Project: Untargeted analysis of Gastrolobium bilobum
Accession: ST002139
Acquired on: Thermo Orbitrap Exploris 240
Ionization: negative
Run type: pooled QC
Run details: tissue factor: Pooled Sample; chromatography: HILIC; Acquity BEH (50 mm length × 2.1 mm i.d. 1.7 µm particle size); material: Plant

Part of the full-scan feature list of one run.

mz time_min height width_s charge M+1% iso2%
82.972 0.56 3.8e4 9 - - -
332.044 0.56 3.4e4 3 - - -
390.870 0.56 3.1e4 3 - - -
135.921 0.56 2.9e4 4 - - -
83.931 0.56 2.9e4 2 - - -
142.929 0.57 2.6e5 20 - - -
102.932 0.57 1.9e5 14 - - -
118.924 0.57 1.9e5 16 - - -
232.119 0.57 1.4e5 2 - - -
425.176 0.57 1.0e5 3 - - -
336.086 0.57 9.0e4 3 - - -
235.954 0.57 7.2e4 4 - - -
188.942 0.57 6.1e4 9 - - -
595.040 0.57 5.8e4 5 - - -
194.989 0.57 3.1e4 17 - - -
368.120 0.57 2.9e4 2 - - -
300.109 0.57 4.6e5 2 1 14 -
346.114 0.57 2.0e5 3 1 20 -
53.012 0.57 1.7e5 2 - - -
295.115 0.57 1.0e5 2 - - -
375.166 0.57 7.3e4 3 - - -
221.903 0.57 6.9e4 13 - - -
363.105 0.57 5.8e4 3 - - -
133.992 0.57 5.8e4 4 - - -
542.106 0.57 5.0e4 4 - - -
296.062 0.57 4.1e4 8 - - -
340.125 0.57 4.1e4 2 - - -
508.118 0.57 3.7e4 5 - - -
177.068 0.58 8.8e4 4 - - -
364.125 0.58 4.8e4 6 - - -
60.012 0.58 3.4e4 5 - - -
535.062 0.58 3.3e4 4 - - -
389.182 0.58 3.0e4 4 - - -
545.091 0.58 1.5e5 5 - - -
287.150 0.58 4.6e4 4 - - -
478.130 0.58 3.1e4 4 - - -
100.927 0.58 2.9e4 8 - - -
301.129 0.59 4.0e4 5 - - -
269.984 0.59 3.5e4 5 - - -
274.986 0.59 9.3e4 6 - - -
